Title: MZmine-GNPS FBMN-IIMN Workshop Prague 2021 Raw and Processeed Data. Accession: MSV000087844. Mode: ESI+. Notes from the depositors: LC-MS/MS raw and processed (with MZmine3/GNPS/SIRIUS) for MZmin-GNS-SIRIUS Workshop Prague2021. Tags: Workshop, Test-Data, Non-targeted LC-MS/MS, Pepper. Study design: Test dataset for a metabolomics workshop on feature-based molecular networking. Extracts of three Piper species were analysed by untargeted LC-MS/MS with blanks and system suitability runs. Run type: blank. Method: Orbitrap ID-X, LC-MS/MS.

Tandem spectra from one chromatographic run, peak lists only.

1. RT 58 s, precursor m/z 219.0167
m/z, RA
61.0104, 811
63.0062, 49
80.9447, 66
98.9552, 258
112.9709, 303
116.9658, 575
126.9865, 149
130.9815, 999
131.9527, 31
140.9958, 125
141.0034, 44
142.9816, 56
143.9829, 36
144.9971, 734
154.9815, 47
156.9971, 187
159.0113, 734
172.9745, 79

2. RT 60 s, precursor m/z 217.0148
m/z, RA
61.0101, 999
78.9964, 126
79.0205, 31
96.9595, 33
97.0068, 105
110.9752, 41
114.9700, 64
123.9760, 15
124.9356, 14
124.9907, 20
128.9855, 116
138.9995, 315
141.9867, 29
143.0011, 94
154.9458, 10
155.0012, 29
155.9536, 10
157.0101, 487

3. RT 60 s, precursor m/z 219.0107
m/z, RA
61.0105, 643
63.0062, 37
80.9448, 75
98.9554, 269
112.9711, 291
116.9660, 546
126.9868, 141
130.9816, 999
131.9530, 34
140.9956, 70
141.0031, 56
142.9817, 54
143.9834, 31
144.9974, 761
154.9817, 57
156.9973, 183
159.0116, 761
172.9747, 77

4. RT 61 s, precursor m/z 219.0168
m/z, RA
61.0104, 621
63.0062, 32
80.9447, 70
98.9553, 269
112.9709, 309
116.9658, 534
126.9866, 147
130.9815, 999
131.9530, 35
140.9955, 77
141.0026, 61
142.9816, 45
143.9829, 22
144.9971, 759
154.9814, 47
156.9971, 193
159.0115, 768
172.9745, 75

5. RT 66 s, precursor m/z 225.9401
m/z, RA
55.9343, 372
61.0105, 196
62.0182, 331
63.0062, 236
64.0141, 999
71.9290, 131
72.9368, 234
89.9020, 86
90.9474, 410
108.9207, 139
126.9312, 96
136.9519, 145
137.0117, 128
138.0126, 409
150.9509, 118
152.9467, 192
156.0232, 216
166.0081, 154

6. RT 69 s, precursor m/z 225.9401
m/z, RA
55.9342, 328
61.0104, 192
62.0182, 338
63.0062, 262
64.0140, 999
71.9290, 144
72.9368, 221
90.9473, 376
108.9204, 150
120.0020, 208
134.9559, 123
136.9518, 242
137.0114, 173
138.0126, 649
147.9968, 100
150.9507, 160
152.9468, 199
166.0079, 203

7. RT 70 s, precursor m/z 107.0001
m/z, RA
56.9645, 433
59.9771, 10
61.0105, 10
62.0182, 13
62.9896, 86
63.9974, 274
67.9927, 80
68.9823, 28
69.9336, 24
74.9750, 49
76.9979, 470
77.9875, 38
79.0208, 155
86.0031, 999
93.0109, 13
95.0085, 247

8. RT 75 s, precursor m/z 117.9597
m/z, RA
58.0649, 999
59.0727, 661
59.9300, 42
76.9326, 88
94.9432, 49

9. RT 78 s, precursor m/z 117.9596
m/z, RA
58.0649, 999
59.0727, 670
59.9300, 39
76.9326, 93
94.9432, 49

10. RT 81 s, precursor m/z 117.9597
m/z, RA
58.0649, 999
59.0727, 658
59.9300, 50
76.9326, 100
94.9432, 50

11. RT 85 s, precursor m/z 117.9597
m/z, RA
58.0649, 999
59.0727, 639
59.9300, 47
76.9326, 94
94.9432, 46

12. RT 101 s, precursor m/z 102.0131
m/z, RA
56.9646, 999
58.0649, 17
60.9574, 57
74.9749, 12
78.9966, 45
79.0175, 28
97.0072, 32

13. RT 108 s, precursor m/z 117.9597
m/z, RA
58.0649, 999
59.0727, 630
59.9300, 41
72.9368, 10
76.9326, 108
94.9432, 44

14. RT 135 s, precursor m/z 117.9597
m/z, RA
58.0649, 999
59.0727, 662
59.9300, 42
76.9326, 78
94.9432, 42

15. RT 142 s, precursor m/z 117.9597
m/z, RA
58.0649, 999
59.0727, 656
59.9300, 33
76.9326, 81
94.9431, 44

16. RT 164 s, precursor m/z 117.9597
m/z, RA
58.0649, 999
59.0727, 656
59.9300, 31
76.9326, 67
94.9431, 38

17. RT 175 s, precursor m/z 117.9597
m/z, RA
58.0649, 999
59.0727, 643
59.9300, 30
76.9327, 67
94.9432, 37

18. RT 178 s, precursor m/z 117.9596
m/z, RA
58.0649, 999
59.0727, 649
59.9300, 34
76.9327, 62
94.9432, 35

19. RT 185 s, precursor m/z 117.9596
m/z, RA
58.0648, 999
59.0726, 677
59.9299, 29
76.9325, 67
94.9430, 29

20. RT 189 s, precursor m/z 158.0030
m/z, RA
53.9389, 69
57.0696, 20
58.0649, 19
60.9863, 50
70.9414, 36
74.9373, 88
75.9351, 113
78.9967, 481
88.9523, 21
92.9479, 47
93.9457, 65
95.0853, 26
97.0073, 999
106.9917, 129
116.9665, 21
120.0235, 32
125.0023, 117
143.0730, 46

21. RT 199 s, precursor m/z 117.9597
m/z, RA
58.0649, 999
59.0727, 664
59.9300, 27
76.9327, 61
94.9432, 26

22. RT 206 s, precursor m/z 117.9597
m/z, RA
58.0649, 999
59.0727, 639
59.9300, 26
76.9326, 53
94.9431, 31

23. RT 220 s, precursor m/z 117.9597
m/z, RA
58.0653, 999
59.0731, 655
59.9304, 22
76.9332, 54
94.9439, 28

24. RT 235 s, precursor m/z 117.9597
m/z, RA
58.0649, 999
59.0727, 668
59.9300, 24
76.9326, 54
94.9432, 28

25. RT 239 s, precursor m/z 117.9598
m/z, RA
58.0649, 999
59.0727, 675
59.9300, 27
76.9326, 54
94.9432, 25

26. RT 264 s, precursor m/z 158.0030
m/z, RA
53.9389, 65
57.0697, 23
58.0650, 32
60.9862, 80
67.0539, 21
70.9413, 20
74.9372, 188
75.9350, 154
78.9967, 999
92.9478, 97
93.9457, 112
95.0852, 39
97.0072, 811
102.0129, 21
106.9916, 231
111.9563, 21
115.9638, 23
125.0022, 67

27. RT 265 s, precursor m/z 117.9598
m/z, RA
58.0650, 999
59.0728, 659
59.9301, 19
76.9328, 42
94.9434, 27

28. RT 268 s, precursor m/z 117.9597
m/z, RA
58.0652, 999
59.0731, 652
59.9303, 21
76.9331, 45
94.9439, 22

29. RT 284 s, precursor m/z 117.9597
m/z, RA
58.0652, 999
59.0731, 645
59.9304, 25
76.9331, 43
94.9439, 29

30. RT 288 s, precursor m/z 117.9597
m/z, RA
58.0649, 999
59.0727, 650
59.9300, 25
76.9326, 51
94.9432, 30

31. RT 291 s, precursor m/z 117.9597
m/z, RA
58.0652, 999
59.0731, 645
59.9304, 21
76.9331, 44
94.9438, 25

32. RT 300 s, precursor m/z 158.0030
m/z, RA
53.9387, 69
55.0541, 20
58.0649, 39
60.9862, 98
67.0540, 36
70.9415, 31
74.9371, 167
75.9350, 163
78.9967, 999
92.9478, 106
93.9456, 107
95.0853, 35
97.0072, 771
102.0125, 23
106.9916, 278
120.0235, 21
125.0020, 85
143.0725, 25

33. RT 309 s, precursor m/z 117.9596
m/z, RA
58.0652, 999
59.0731, 642
59.9304, 22
76.9331, 44
94.9438, 25

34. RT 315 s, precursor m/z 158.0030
m/z, RA
53.9389, 63
57.9350, 25
58.0650, 24
60.9863, 81
70.9415, 28
73.0282, 20
74.9372, 201
75.9351, 184
78.9967, 999
92.9477, 114
93.9457, 104
95.0854, 31
97.0073, 805
106.9916, 270
115.0548, 21
115.9637, 24
125.0022, 82
143.0729, 28

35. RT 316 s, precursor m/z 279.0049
m/z, RA
57.9347, 84
83.0141, 42
84.9600, 70
113.8703, 182
125.9016, 45
149.0241, 280
165.8867, 109
167.0863, 123
197.8754, 71
201.0468, 47
219.0584, 999
240.9662, 299

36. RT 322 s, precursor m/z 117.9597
m/z, RA
58.0649, 999
59.0727, 680
59.9299, 19
76.9326, 43
94.9433, 24

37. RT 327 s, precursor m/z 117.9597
m/z, RA
58.0649, 999
59.0727, 681
59.9300, 20
76.9327, 46
94.9433, 22

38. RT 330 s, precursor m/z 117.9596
m/z, RA
58.0648, 999
59.0727, 658
59.9300, 18
76.9326, 44
94.9431, 23

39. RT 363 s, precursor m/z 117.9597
m/z, RA
58.0649, 999
59.0727, 647
59.9300, 16
76.9326, 44
94.9432, 19
95.0489, 10

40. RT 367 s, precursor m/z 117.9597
m/z, RA
58.0652, 999
59.0731, 674
59.9304, 22
76.9331, 39
94.9438, 20

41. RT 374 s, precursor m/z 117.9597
m/z, RA
58.0649, 999
59.0727, 654
59.9299, 17
76.9326, 39
94.9432, 19

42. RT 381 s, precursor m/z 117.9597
m/z, RA
58.0652, 999
59.0731, 658
59.9303, 19
76.9331, 41
94.9437, 22

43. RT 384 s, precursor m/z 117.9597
m/z, RA
58.0649, 999
59.0727, 634
59.9300, 16
76.9327, 39
94.9432, 19

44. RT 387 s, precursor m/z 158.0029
m/z, RA
53.9388, 62
57.0697, 25
57.9348, 25
58.0649, 37
60.9862, 93
67.0541, 23
70.9413, 27
74.9372, 233
75.9350, 145
78.9967, 999
92.9478, 124
93.9456, 115
95.0853, 38
97.0072, 821
102.0127, 24
106.9916, 256
115.9642, 35
125.0023, 70

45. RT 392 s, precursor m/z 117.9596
m/z, RA
58.0649, 999
59.0727, 657
59.9299, 18
76.9326, 45
94.9433, 18
95.0488, 13

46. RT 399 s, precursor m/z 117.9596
m/z, RA
58.0649, 999
59.0727, 629
59.9300, 19
76.9326, 36
94.9432, 22

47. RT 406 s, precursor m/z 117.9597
m/z, RA
58.0649, 999
59.0727, 650
59.9300, 15
76.9327, 41
94.9432, 18

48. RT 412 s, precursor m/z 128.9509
m/z, RA
54.9150, 60
55.9343, 119
69.0444, 999
69.9336, 359
70.9416, 119
87.9438, 72
88.9518, 52
105.9547, 182

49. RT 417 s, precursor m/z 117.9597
m/z, RA
58.0652, 999
59.0731, 650
59.9303, 15
76.9331, 43
94.9438, 19

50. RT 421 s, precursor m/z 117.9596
m/z, RA
58.0648, 999
59.0726, 643
59.9299, 19
76.9326, 39
94.9431, 16

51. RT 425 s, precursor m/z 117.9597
m/z, RA
58.0648, 999
59.0726, 662
59.9299, 17
76.9326, 39
94.9430, 25

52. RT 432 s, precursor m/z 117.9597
m/z, RA
58.0649, 999
59.0727, 650
59.9300, 19
76.9327, 41
94.9433, 24

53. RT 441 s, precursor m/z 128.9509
m/z, RA
55.9341, 137
69.0443, 999
69.9335, 332
70.9414, 140
87.9443, 68
88.9523, 52
105.9547, 201

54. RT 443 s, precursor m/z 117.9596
m/z, RA
58.0649, 999
59.0727, 644
59.9299, 19
76.9327, 42
94.9432, 22
95.0487, 11

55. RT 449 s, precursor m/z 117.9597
m/z, RA
58.0649, 999
59.0727, 633
59.9299, 15
76.9326, 38
94.9432, 19
95.0487, 14

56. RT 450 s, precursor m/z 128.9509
m/z, RA
55.9343, 105
69.0443, 999
69.9335, 323
70.9415, 120
88.9516, 58
105.9548, 85

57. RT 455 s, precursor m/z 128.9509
m/z, RA
53.0351, 45
55.0541, 48
55.9343, 71
67.9191, 52
69.0443, 999
69.9335, 322
70.9412, 72
85.0820, 51
88.9518, 54
105.9546, 143

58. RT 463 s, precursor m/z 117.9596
m/z, RA
58.0652, 999
59.0731, 623
59.9304, 18
76.9331, 42
94.9438, 21

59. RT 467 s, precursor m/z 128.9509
m/z, RA
55.9346, 93
69.0449, 999
69.9341, 352
70.9421, 102
87.9446, 75
105.9554, 63

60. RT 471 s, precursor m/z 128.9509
m/z, RA
55.9342, 130
67.8937, 38
69.0444, 999
69.9335, 235
70.9416, 91
87.9443, 59
88.9519, 66
105.9541, 49
